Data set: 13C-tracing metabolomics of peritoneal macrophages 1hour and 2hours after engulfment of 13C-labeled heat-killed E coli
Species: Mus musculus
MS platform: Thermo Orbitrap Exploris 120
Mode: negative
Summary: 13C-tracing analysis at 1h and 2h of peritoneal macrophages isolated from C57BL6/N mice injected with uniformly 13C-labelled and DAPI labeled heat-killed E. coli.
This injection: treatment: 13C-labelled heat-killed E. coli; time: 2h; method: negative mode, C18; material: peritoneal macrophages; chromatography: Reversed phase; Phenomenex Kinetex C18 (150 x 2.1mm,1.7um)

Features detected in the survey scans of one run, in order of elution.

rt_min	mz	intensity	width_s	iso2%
2.32	423.074	6.6e5	1	-
2.32	425.071	3.8e5	2	-
2.32	713.492	2.9e5	2	-
2.32	395.239	2.2e5	5	-
2.32	809.556	2.1e5	1	-
2.32	470.338	2.0e5	3	-
2.32	604.959	6.1e5	2	-
2.32	369.268	4.2e5	4	-
2.32	606.956	3.9e5	1	-
2.32	461.349	2.0e5	5	-
2.32	187.098	1.8e5	3	-
2.32	313.165	1.7e5	2	-
2.33	764.550	6.7e5	1	-
2.33	426.188	5.3e5	7	-
2.33	291.200	4.9e5	2	-
2.33	91.281	4.8e5	1	-
2.33	435.164	2.7e5	9	-
2.33	614.358	2.6e5	22	-
2.33	795.552	2.4e5	2	-
2.33	713.996	2.1e5	8	-
2.33	641.572	2.0e5	3	-
2.33	773.634	1.6e5	1	-
2.33	792.555	1.4e5	1	-
2.33	429.214	6.5e5	5	-
2.33	723.497	5.1e5	8	-
2.33	417.172	4.6e5	6	-
2.33	593.874	4.1e5	4	-
2.33	365.279	3.8e5	3	-
2.33	919.443	3.8e5	2	-
2.33	248.582	3.6e5	5	-
2.33	87.393	3.5e5	13	-
2.33	93.949	3.4e5	2	-
2.33	367.273	2.9e5	4	-
2.33	725.994	2.6e5	4	-
2.33	751.548	2.6e5	10	-
2.33	703.599	2.6e5	6	-
2.33	807.519	2.0e5	2	-
2.33	343.164	1.9e5	3	-
2.33	447.245	1.5e5	4	-
2.34	137.941	3.4e5	9	-
2.34	95.392	2.9e5	1	-
2.34	419.169	2.9e5	3	-
2.34	68.996	2.4e5	5	-
2.34	345.175	2.3e5	9	-
2.34	471.342	2.0e5	4	-
2.34	763.510	1.8e5	3	-
2.34	914.586	1.5e5	2	-
2.34	745.559	1.4e5	3	-
2.34	363.185	1.2e5	2	-
2.34	135.945	6.0e5	10	-
2.34	873.574	6.0e5	1	-
2.34	736.486	4.0e5	2	-
2.34	899.588	3.0e5	1	-
2.34	700.485	2.7e5	6	-
2.34	673.964	2.6e5	2	-
2.34	710.972	2.5e5	2	-
2.34	769.533	2.3e5	2	-
2.34	671.466	2.3e5	5	-
2.34	311.259	2.1e5	3	-
2.34	121.030	1.7e5	14	-
2.35	166.994	4.1e5	10	-
2.35	171.103	2.5e5	3	-
2.35	427.190	1.8e5	4	-
2.35	700.529	1.6e5	4	-
2.35	455.268	1.5e5	3	-
2.35	160.038	1.5e5	8	-
2.35	724.503	1.3e5	3	-
2.35	326.188	5.2e5	6	-
2.35	807.501	4.2e5	2	-
2.35	98.283	3.8e5	1	-
2.35	381.241	2.7e5	10	-
2.35	796.547	2.6e5	10	-
2.35	776.558	1.9e5	3	-
2.36	381.260	6.8e5	15	-
2.36	774.561	3.5e5	1	-
2.36	89.024	2.2e5	9	-
2.36	390.329	2.1e5	1	-
2.36	305.216	1.4e5	2	-
2.36	365.279	5.2e5	4	-
2.36	369.268	5.0e5	2	-
2.36	723.479	5.0e5	5	-
2.36	685.463	4.8e5	4	-
2.36	687.479	4.3e5	2	-
2.36	867.539	3.9e5	2	-
2.36	241.073	3.3e5	1	-
2.36	561.437	2.2e5	2	-
2.36	499.251	2.0e5	3	-
2.36	394.299	1.7e5	6	-
2.36	87.504	1.3e5	9	-
2.37	345.168	6.3e5	15	-
2.37	910.553	5.8e5	2	-
2.37	705.479	2.9e5	3	-
2.37	688.581	2.3e5	1	-
2.37	91.317	2.3e5	3	-
2.37	747.566	2.0e5	7	-
2.37	478.294	1.6e5	2	-
2.37	595.371	1.4e5	2	-
2.37	719.487	5.1e5	2	-
2.37	893.555	3.3e5	2	-
2.37	165.019	3.0e5	8	-
2.37	894.559	3.2e5	1	-
2.37	602.483	2.7e5	3	-
2.37	128.035	2.1e5	16	-
2.37	335.236	1.8e5	3	-
2.37	701.538	1.6e5	4	-
2.37	255.088	1.4e5	2	-
2.37	864.569	1.4e5	5	-
2.38	155.002	5.6e5	19	-
2.38	91.394	4.2e5	2	-
2.38	762.506	3.8e5	4	-
2.38	699.979	3.6e5	6	-
2.38	402.142	2.1e5	7	-
2.38	543.481	2.0e5	4	-
2.38	704.569	1.7e5	3	-
2.38	127.341	1.4e5	7	-
2.38	673.563	2.5e5	2	-
2.38	398.258	1.8e5	3	-
2.38	586.362	1.7e5	8	-
2.38	266.151	1.7e5	5	-
2.38	187.098	1.4e5	3	-
2.38	674.972	9.7e4	2	-
2.39	698.471	6.8e5	9	-
2.39	97.328	5.7e5	3	-
2.39	87.009	4.3e5	5	-
2.39	82.834	3.2e5	2	-
2.39	307.205	2.4e5	4	-
2.39	723.516	2.3e5	20	-
2.39	91.317	2.2e5	3	-
2.39	309.174	2.2e5	3	-
2.39	80.002	1.9e5	5	-
2.39	313.165	1.9e5	3	-
2.39	95.504	1.6e5	2	-
2.39	699.497	1.4e5	2	-
2.39	724.988	6.2e5	12	-
2.39	491.191	5.2e5	23	-
2.39	389.332	4.3e5	6	-
2.39	213.186	4.1e5	3	-
2.39	769.535	4.1e5	3	-
2.39	409.291	3.1e5	3	-
2.39	713.492	3.0e5	2	-
2.39	692.973	2.9e5	5	-
2.39	761.558	2.4e5	2	-
2.39	647.306	2.4e5	5	-
2.39	466.310	2.3e5	9	-
2.39	341.166	1.9e5	4	-
2.39	115.040	1.9e5	5	-
2.40	397.254	6.4e5	22	-
2.40	297.244	5.7e5	3	-
2.40	564.250	2.2e5	19	-
2.40	363.185	1.2e5	2	-
2.40	276.058	1.0e5	3	-
2.40	337.143	4.2e5	2	-
2.40	71.014	2.5e5	5	-
2.40	72.993	1.7e5	3	-
2.40	603.486	1.4e5	2	-
2.41	686.469	2.0e5	18	-
2.41	777.538	1.7e5	2	-
2.41	185.028	5.5e5	26	-
2.41	344.170	4.8e5	7	-
2.41	94.981	3.8e5	9	-
2.41	345.174	1.9e5	9	-
2.41	315.254	1.7e5	8	-
2.41	413.231	1.5e5	8	-
2.41	660.381	1.0e5	2	-
2.41	757.525	8.6e4	2	-
2.42	91.394	3.1e5	1	-
2.42	710.973	2.2e5	3	-
2.42	96.618	1.8e5	1	-
2.42	580.361	1.2e5	2	-
2.42	135.042	1.2e5	3	-
2.42	110.976	2.7e5	16	-
2.42	409.262	1.7e5	2	-
2.42	641.572	9.6e4	2	-
2.43	367.246	3.5e5	5	-
2.43	369.301	3.1e5	2	-
2.43	483.041	1.8e5	2	-
2.43	523.341	1.8e5	6	-
2.43	563.248	6.1e5	26	-
2.43	365.279	5.1e5	7	-
2.43	366.218	4.9e5	4	-
2.43	97.328	4.3e5	2	-
2.43	895.571	3.5e5	2	-
2.43	236.096	3.2e5	7	-
2.43	565.245	3.0e5	14	-
2.43	225.186	2.3e5	3	-
2.43	305.216	1.8e5	7	-
2.43	382.263	1.7e5	7	-
2.43	112.999	1.5e5	6	-
2.43	255.088	1.4e5	3	-
2.44	365.249	6.1e5	10	-
2.44	369.269	5.9e5	10	-
2.44	698.973	5.1e5	8	-
2.44	389.287	3.7e5	2	-
2.44	293.180	3.1e5	5	-
2.44	91.317	2.6e5	2	-
2.44	299.202	2.5e5	2	-
2.44	509.385	2.5e5	5	-
2.44	135.971	2.2e5	15	-
2.44	365.244	2.1e5	3	-
2.44	132.868	2.0e5	5	-
